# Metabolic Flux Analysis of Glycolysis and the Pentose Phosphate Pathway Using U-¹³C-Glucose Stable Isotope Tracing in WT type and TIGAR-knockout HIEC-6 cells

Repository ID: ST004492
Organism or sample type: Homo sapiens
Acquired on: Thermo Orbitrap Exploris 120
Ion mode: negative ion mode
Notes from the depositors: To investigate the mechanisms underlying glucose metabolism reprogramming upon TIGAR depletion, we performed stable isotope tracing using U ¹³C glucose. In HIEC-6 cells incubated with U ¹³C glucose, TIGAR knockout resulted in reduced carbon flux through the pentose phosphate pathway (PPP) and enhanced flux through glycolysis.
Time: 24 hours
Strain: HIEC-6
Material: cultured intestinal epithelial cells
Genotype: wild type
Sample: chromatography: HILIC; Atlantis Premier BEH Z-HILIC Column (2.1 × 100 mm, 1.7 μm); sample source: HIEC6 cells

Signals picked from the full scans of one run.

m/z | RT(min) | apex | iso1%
462.2991 | 0.56 | 3.6e5 | -
287.1401 | 0.56 | 3.3e5 | -
345.2283 | 0.56 | 3.3e5 | -
612.2611 | 0.56 | 3.1e5 | 38
540.3671 | 0.56 | 3.1e5 | -
197.1183 | 0.56 | 3.1e5 | -
258.9723 | 0.56 | 3.1e5 | -
457.2360 | 0.56 | 2.9e5 | 37
94.0298 | 0.56 | 2.9e5 | -
255.1603 | 0.56 | 2.8e5 | -
194.1186 | 0.56 | 2.8e5 | -
487.3057 | 0.56 | 2.7e5 | 34
483.3196 | 0.56 | 2.5e5 | -
287.2228 | 0.56 | 2.5e5 | -
527.2868 | 0.56 | 2.2e5 | -
600.2036 | 0.56 | 2.2e5 | 33
478.2939 | 0.56 | 1.4e6 | 26
172.9914 | 0.56 | 1.4e6 | -
193.0904 | 0.56 | 9.3e5 | -
498.2629 | 0.56 | 9.0e5 | 26
452.2783 | 0.56 | 7.8e5 | 29
483.1694 | 0.56 | 5.0e5 | 32
173.1183 | 0.56 | 4.6e5 | -
503.2883 | 0.56 | 4.5e5 | 26
181.0507 | 0.56 | 3.9e5 | -
149.0608 | 0.56 | 3.6e5 | -
349.1059 | 0.56 | 3.6e5 | -
221.0820 | 0.56 | 3.6e5 | -
444.2239 | 0.56 | 3.2e5 | -
409.2360 | 0.56 | 2.9e5 | 19
165.0557 | 0.56 | 2.8e5 | -
225.1608 | 0.56 | 2.6e5 | -
343.2125 | 0.56 | 2.4e5 | -
367.2126 | 0.56 | 2.3e5 | -
529.3030 | 0.56 | 2.2e5 | -
129.0921 | 0.56 | 2.1e5 | -
697.3575 | 0.56 | 2.1e5 | -
483.2517 | 0.56 | 2.0e5 | -
285.1262 | 0.57 | 8.2e5 | 14
329.1905 | 0.57 | 5.5e5 | -
112.9856 | 0.57 | 3.3e5 | -
450.2626 | 0.57 | 2.7e5 | -
664.4197 | 0.57 | 2.1e5 | -
281.0595 | 0.57 | 2.0e5 | -
342.1014 | 0.57 | 2.1e5 | -
74.0070 | 0.57 | 1.6e6 | -
333.0915 | 0.57 | 1.1e6 | 23
171.0598 | 0.57 | 4.8e5 | -
380.2207 | 0.57 | 3.3e5 | 16
389.0269 | 0.58 | 2.0e6 | 15
418.0690 | 0.58 | 7.0e5 | 19
415.0945 | 0.58 | 5.0e5 | 23
166.0146 | 0.58 | 2.7e5 | -
391.0500 | 0.58 | 2.1e5 | -
201.0255 | 0.58 | 2.2e5 | -
136.8917 | 0.59 | 1.4e6 | -
194.9058 | 0.61 | 2.1e6 | -
136.8917 | 0.61 | 1.2e6 | -
188.9863 | 0.61 | 5.7e5 | -
118.9269 | 0.61 | 2.5e5 | -
160.9358 | 0.62 | 9.8e5 | -
195.9058 | 0.62 | 3.3e5 | -
171.0485 | 0.62 | 2.3e5 | 13
95.0251 | 0.63 | 3.3e5 | -
136.8917 | 0.64 | 1.3e6 | -
118.9269 | 0.64 | 2.8e5 | -
141.0169 | 0.66 | 1.2e6 | -
163.8403 | 0.66 | 5.1e5 | -
136.8917 | 0.66 | 1.3e6 | -
135.8948 | 0.66 | 4.9e5 | -
190.8593 | 0.66 | 2.1e5 | -
132.9002 | 0.66 | 2.1e5 | -
135.8948 | 0.67 | 5.1e5 | -
117.9287 | 0.68 | 1.2e6 | -
168.9894 | 0.68 | 9.8e5 | -
172.9913 | 0.69 | 2.9e5 | -
235.9737 | 0.69 | 1.3e6 | -
136.8917 | 0.69 | 1.2e6 | -
73.0295 | 0.69 | 3.5e5 | -
241.0830 | 0.70 | 2.9e5 | 14
163.8403 | 0.71 | 5.2e5 | -
132.9002 | 0.71 | 2.4e5 | -
136.8917 | 0.72 | 1.3e6 | -
207.0121 | 0.72 | 3.7e5 | -
171.1027 | 0.72 | 3.6e5 | -
141.0169 | 0.74 | 1.2e6 | -
135.8948 | 0.74 | 4.9e5 | -
118.9269 | 0.74 | 3.1e5 | -
168.9894 | 0.75 | 1.0e6 | -
154.9474 | 0.75 | 2.4e5 | -
135.8948 | 0.76 | 4.3e5 | -
144.8664 | 0.77 | 2.7e5 | -
223.0284 | 0.77 | 1.9e6 | -
118.9269 | 0.78 | 2.9e5 | -
223.0284 | 0.79 | 1.8e6 | -
141.0169 | 0.79 | 1.2e6 | -
448.3069 | 0.79 | 2.3e5 | 30
101.0608 | 0.79 | 3.8e5 | 7
160.9358 | 0.80 | 1.1e6 | -
114.9493 | 0.80 | 2.9e5 | -
285.1262 | 0.80 | 2.6e5 | 16
161.9136 | 0.80 | 2.6e5 | -
115.0765 | 0.81 | 2.8e5 | -
136.8917 | 0.81 | 1.2e6 | -
111.0200 | 0.81 | 2.1e5 | -
163.8403 | 0.82 | 5.5e5 | -
165.8373 | 0.82 | 5.4e5 | -
136.8917 | 0.83 | 1.1e6 | -
182.0459 | 0.83 | 5.4e5 | 10
158.9391 | 0.84 | 1.9e6 | -
111.0200 | 0.84 | 3.8e5 | 8
136.8917 | 0.85 | 1.2e6 | -
168.9894 | 0.85 | 9.7e5 | -
371.0594 | 0.85 | 7.2e5 | 22
114.9493 | 0.86 | 2.5e5 | -
137.0833 | 0.87 | 3.9e5 | 9
73.0295 | 0.87 | 3.3e5 | -
232.8592 | 0.88 | 5.8e5 | -
209.8529 | 0.88 | 4.8e5 | -
233.8973 | 0.88 | 2.7e5 | -
186.8466 | 0.88 | 2.5e5 | -
157.9009 | 0.88 | 2.3e5 | -
136.8917 | 0.88 | 1.2e6 | -
141.0169 | 0.88 | 1.1e6 | -
129.0557 | 0.88 | 6.6e5 | 8
135.8948 | 0.88 | 4.0e5 | -
165.0782 | 0.89 | 7.7e5 | 9
73.0295 | 0.89 | 2.9e5 | -
223.0284 | 0.90 | 1.8e6 | -
160.9357 | 0.90 | 1.0e6 | -
168.9894 | 0.90 | 9.4e5 | -
137.0357 | 0.90 | 2.1e5 | -
149.0608 | 0.91 | 2.4e5 | -
114.9493 | 0.92 | 3.2e5 | -
169.0699 | 0.92 | 2.1e5 | -
166.0510 | 0.93 | 1.3e6 | -
151.0594 | 0.93 | 3.1e5 | -
118.9269 | 0.93 | 2.7e5 | -
223.0284 | 0.94 | 1.8e6 | -
73.0295 | 0.94 | 2.9e5 | -
101.0608 | 0.94 | 2.4e5 | -
168.9894 | 0.94 | 9.8e5 | -
158.9393 | 0.94 | 1.7e6 | -
142.0874 | 0.94 | 2.5e5 | -
136.8917 | 0.95 | 1.1e6 | -
138.0561 | 0.95 | 5.7e5 | 8
119.9470 | 0.95 | 2.9e5 | -
122.0612 | 0.96 | 7.3e5 | 9
267.9919 | 0.96 | 1.2e6 | -
249.9813 | 0.96 | 6.2e5 | -
345.1263 | 0.96 | 3.5e5 | 13
73.0295 | 0.96 | 2.9e5 | -
118.9269 | 0.96 | 2.7e5 | -
158.0823 | 0.97 | 4.8e5 | -
151.0594 | 0.98 | 5.1e5 | -
192.0666 | 0.98 | 3.6e5 | 11
136.8918 | 0.98 | 9.6e5 | -
118.9269 | 0.99 | 2.9e5 | -
160.9357 | 0.99 | 1.2e6 | -
146.9660 | 0.99 | 5.0e5 | -
141.0169 | 1.00 | 1.2e6 | -
135.8948 | 1.00 | 4.2e5 | -
132.9002 | 1.00 | 2.1e5 | -
158.0823 | 1.02 | 7.3e5 | -
146.9660 | 1.02 | 4.3e5 | -
158.9391 | 1.03 | 1.9e6 | -
159.9392 | 1.03 | 5.1e5 | -
144.8664 | 1.03 | 3.2e5 | -
136.8917 | 1.03 | 1.2e6 | -
135.8948 | 1.03 | 4.5e5 | -
183.0661 | 1.03 | 3.0e5 | -
168.9893 | 1.03 | 1.0e6 | -
163.8403 | 1.03 | 6.8e5 | -
141.0169 | 1.04 | 1.1e6 | -
165.8374 | 1.04 | 8.1e5 | -
114.9493 | 1.04 | 3.2e5 | -
146.8634 | 1.04 | 2.8e5 | -
167.8344 | 1.04 | 2.8e5 | -
139.0764 | 1.04 | 2.3e5 | -
258.0076 | 1.04 | 2.3e5 | -
375.0308 | 1.05 | 1.5e6 | -
457.0340 | 1.05 | 3.9e5 | 23
190.8593 | 1.05 | 3.3e5 | -
391.0048 | 1.05 | 3.6e5 | 23
238.9128 | 1.06 | 4.1e5 | -
376.0342 | 1.06 | 3.3e5 | -
223.0284 | 1.07 | 2.0e6 | -
411.0076 | 1.07 | 4.7e5 | 22
183.0597 | 1.07 | 3.0e5 | -
216.8538 | 1.08 | 1.3e6 | -
141.0170 | 1.08 | 1.1e6 | -
205.0482 | 1.08 | 5.8e5 | -
217.8539 | 1.08 | 3.6e5 | -
263.0069 | 1.08 | 2.7e5 | -
168.9894 | 1.08 | 1.1e6 | -
135.8948 | 1.08 | 5.9e5 | -
355.0552 | 1.08 | 4.0e5 | 18
136.8917 | 1.09 | 1.7e6 | -
492.9667 | 1.09 | 5.8e5 | -
300.0050 | 1.09 | 3.7e5 | -
212.0751 | 1.09 | 2.8e5 | -
389.1218 | 1.09 | 2.0e6 | 22
223.0284 | 1.09 | 1.9e6 | -
729.0871 | 1.09 | 1.4e6 | 39
202.0788 | 1.09 | 1.0e6 | -
268.0439 | 1.09 | 1.0e6 | 15
438.0265 | 1.09 | 7.0e5 | 19
287.0513 | 1.09 | 6.5e5 | -
203.0866 | 1.09 | 6.3e5 | -
581.0864 | 1.09 | 4.7e5 | 35
283.9914 | 1.09 | 4.2e5 | -
433.0856 | 1.09 | 3.8e5 | 23
474.9561 | 1.09 | 3.2e5 | -
132.9002 | 1.09 | 2.8e5 | -
405.0956 | 1.09 | 2.6e5 | -
316.8901 | 1.09 | 2.6e5 | -
559.1044 | 1.10 | 9.0e5 | 38
452.9742 | 1.10 | 8.4e5 | 26
355.0447 | 1.10 | 8.2e5 | -
205.0482 | 1.10 | 5.8e5 | 14
275.9605 | 1.10 | 3.9e5 | 13
241.0249 | 1.10 | 3.2e5 | -
303.0253 | 1.10 | 2.3e5 | -
136.8917 | 1.10 | 1.5e6 | -
101.0608 | 1.10 | 1.2e6 | -
264.9810 | 1.10 | 7.2e5 | -
411.1037 | 1.10 | 6.8e5 | 19
322.9841 | 1.10 | 6.1e5 | -
265.0694 | 1.10 | 3.1e5 | 23
765.1588 | 1.10 | 3.0e5 | 46
280.9971 | 1.10 | 2.8e5 | -
595.1774 | 1.10 | 2.3e5 | -
201.0710 | 1.11 | 2.4e5 | 24
299.0071 | 1.11 | 2.4e5 | -
101.0608 | 1.12 | 1.5e6 | 7
235.9737 | 1.12 | 1.4e6 | -
160.9359 | 1.12 | 8.7e5 | -
73.0295 | 1.12 | 3.9e5 | -
304.9791 | 1.13 | 3.4e5 | -
194.9058 | 1.14 | 1.9e6 | -
223.0284 | 1.14 | 1.9e6 | -
141.0170 | 1.14 | 1.1e6 | -
159.9392 | 1.14 | 4.8e5 | -
168.9894 | 1.15 | 1.0e6 | -
118.9269 | 1.16 | 2.8e5 | -
301.1211 | 1.17 | 2.5e5 | -
141.0170 | 1.17 | 1.3e6 | -
159.9392 | 1.17 | 4.9e5 | -
150.0561 | 1.18 | 2.2e5 | -
119.9470 | 1.18 | 2.5e5 | -
242.0129 | 1.18 | 2.3e5 | -
163.8403 | 1.19 | 4.0e5 | -
134.0472 | 1.20 | 3.8e5 | -
161.9136 | 1.20 | 2.1e5 | -
235.9737 | 1.21 | 1.3e6 | -
600.3251 | 1.21 | 3.5e5 | -
168.9894 | 1.22 | 9.0e5 | -
158.9391 | 1.23 | 1.7e6 | -
235.9737 | 1.23 | 1.4e6 | -
118.9269 | 1.23 | 2.6e5 | -
82.9541 | 1.24 | 5.3e5 | -
135.8948 | 1.25 | 3.5e5 | -
599.3203 | 1.26 | 1.2e6 | -
160.9358 | 1.26 | 9.5e5 | -
183.0663 | 1.26 | 4.6e5 | -
146.9660 | 1.28 | 5.6e5 | -
141.0169 | 1.29 | 1.3e6 | -
114.9343 | 1.29 | 3.6e5 | -
119.9470 | 1.29 | 2.8e5 | -
181.0506 | 1.30 | 3.6e5 | -
160.9357 | 1.31 | 1.0e6 | -
135.8948 | 1.31 | 3.3e5 | -
119.9470 | 1.31 | 3.0e5 | -
597.3046 | 1.31 | 3.2e5 | 31
181.0506 | 1.33 | 7.0e5 | 12
136.8917 | 1.34 | 9.8e5 | -
142.9250 | 1.34 | 2.7e5 | -
141.0169 | 1.34 | 1.3e6 | 6
163.8403 | 1.34 | 4.0e5 | -
168.9894 | 1.35 | 8.8e5 | -
226.8303 | 1.35 | 5.7e5 | -
73.0295 | 1.35 | 2.8e5 | -
158.9391 | 1.36 | 1.7e6 | -
135.8948 | 1.36 | 3.4e5 | 8
235.9737 | 1.36 | 1.5e6 | -
198.0884 | 1.37 | 1.6e6 | 9
144.0666 | 1.37 | 2.1e5 | -
141.0169 | 1.37 | 1.2e6 | -
119.9470 | 1.37 | 3.2e5 | -
73.0295 | 1.37 | 2.3e5 | -
243.0622 | 1.38 | 1.6e6 | 10
168.9893 | 1.38 | 8.8e5 | -
248.0790 | 1.38 | 2.9e5 | 17
277.0176 | 1.38 | 2.7e5 | 15
200.0564 | 1.38 | 2.2e5 | 12
279.0390 | 1.38 | 6.2e5 | 14
118.9269 | 1.38 | 2.5e5 | -
168.9893 | 1.40 | 8.9e5 | -
73.0295 | 1.40 | 2.7e5 | -
135.0313 | 1.41 | 1.7e6 | 6
234.9565 | 1.41 | 2.2e5 | -
190.0370 | 1.41 | 2.6e5 | -
121.0295 | 1.41 | 6.3e5 | -
192.0666 | 1.41 | 5.1e5 | -
121.0295 | 1.43 | 1.2e6 | -
117.9287 | 1.44 | 9.9e5 | -
112.0517 | 1.44 | 8.7e5 | 5
135.8948 | 1.44 | 2.9e5 | -
118.9269 | 1.44 | 2.5e5 | -
273.1279 | 1.44 | 2.2e5 | -
172.9579 | 1.44 | 2.1e5 | 11
121.0295 | 1.45 | 1.2e6 | 9
192.0666 | 1.45 | 1.1e6 | 17
190.0370 | 1.45 | 3.5e5 | -
114.9341 | 1.45 | 4.4e5 | -
73.0295 | 1.45 | 2.5e5 | -
154.9474 | 1.46 | 3.0e5 | -
101.0608 | 1.46 | 2.1e5 | -
135.8948 | 1.47 | 2.9e5 | -
136.8917 | 1.47 | 7.6e5 | -
83.0250 | 1.47 | 2.8e5 | -
85.0043 | 1.47 | 2.6e5 | -
101.0608 | 1.48 | 2.0e5 | -
160.9357 | 1.48 | 8.7e5 | -
73.0295 | 1.48 | 2.5e5 | -
110.9758 | 1.48 | 2.5e5 | -
154.9474 | 1.50 | 2.1e5 | -
141.0169 | 1.50 | 1.4e6 | -
119.9470 | 1.50 | 3.1e5 | -
201.0255 | 1.50 | 2.4e5 | -
85.0043 | 1.51 | 2.9e5 | -
235.9737 | 1.52 | 1.7e6 | -
141.0169 | 1.53 | 1.4e6 | -
223.0283 | 1.53 | 1.4e6 | -
271.9404 | 1.53 | 2.3e5 | -
209.0455 | 1.54 | 7.3e5 | 12
101.0608 | 1.54 | 2.0e5 | -
168.9893 | 1.55 | 7.9e5 | -
158.9391 | 1.56 | 1.5e6 | 2
141.0169 | 1.56 | 1.4e6 | -
201.0255 | 1.56 | 2.8e5 | -
191.9838 | 1.56 | 2.1e5 | -
158.0822 | 1.56 | 3.2e5 | -
143.9914 | 1.56 | 2.0e5 | -
208.1190 | 1.56 | 2.0e5 | -
144.8663 | 1.57 | 4.1e5 | -
192.8563 | 1.57 | 2.1e5 | -
190.8593 | 1.58 | 3.6e5 | -
231.9435 | 1.58 | 2.1e5 | -
106.9184 | 1.58 | 1.2e6 | -
216.8804 | 1.58 | 4.5e5 | -
168.9894 | 1.59 | 9.3e5 | -
73.0295 | 1.59 | 2.9e5 | -
201.9061 | 1.59 | 8.4e5 | -
240.9249 | 1.59 | 2.7e5 | -
741.8093 | 1.59 | 2.1e5 | -
231.9436 | 1.60 | 9.9e5 | -
401.8987 | 1.60 | 9.7e5 | -
245.8883 | 1.60 | 4.2e5 | -
371.8612 | 1.60 | 3.6e5 | -
286.8838 | 1.60 | 2.3e5 | -
247.8984 | 1.60 | 1.2e6 | -
115.9207 | 1.60 | 6.4e5 | -
316.9212 | 1.60 | 6.0e5 | -
502.8502 | 1.60 | 4.6e5 | -
656.8313 | 1.60 | 4.2e5 | -
245.8865 | 1.60 | 3.9e5 | -
199.9018 | 1.61 | 1.9e6 | -
161.9136 | 1.61 | 1.8e6 | -
203.0866 | 1.61 | 1.8e6 | -
334.9779 | 1.61 | 4.1e5 | -
672.8055 | 1.61 | 3.4e5 | -
541.8164 | 1.61 | 3.3e5 | -
336.9735 | 1.61 | 2.1e5 | -
162.9138 | 1.61 | 2.0e5 | -
225.9266 | 1.61 | 1.9e6 | -
486.8763 | 1.61 | 7.2e5 | -
571.8539 | 1.61 | 5.2e5 | -
587.8278 | 1.61 | 4.7e5 | -
456.8390 | 1.61 | 4.2e5 | -
757.7832 | 1.61 | 3.5e5 | -
120.0316 | 1.61 | 2.1e5 | -
201.0709 | 1.62 | 6.4e5 | -
417.8726 | 1.62 | 3.8e5 | -
557.7906 | 1.62 | 2.1e5 | -
235.8438 | 1.63 | 3.5e5 | -
101.0608 | 1.63 | 2.5e5 | -
241.9226 | 1.63 | 2.3e5 | -
223.0284 | 1.63 | 1.4e6 | -
158.0823 | 1.63 | 3.8e5 | -
171.8853 | 1.64 | 2.0e6 | -
217.8782 | 1.64 | 1.2e6 | -
173.8823 | 1.64 | 6.7e5 | -
134.8946 | 1.64 | 5.4e5 | -
125.8925 | 1.64 | 5.2e5 | -
216.8803 | 1.64 | 4.4e5 | -
219.8753 | 1.64 | 4.1e5 | -
190.8592 | 1.64 | 3.2e5 | -
191.9838 | 1.64 | 2.2e5 | -
192.8563 | 1.64 | 2.2e5 | -
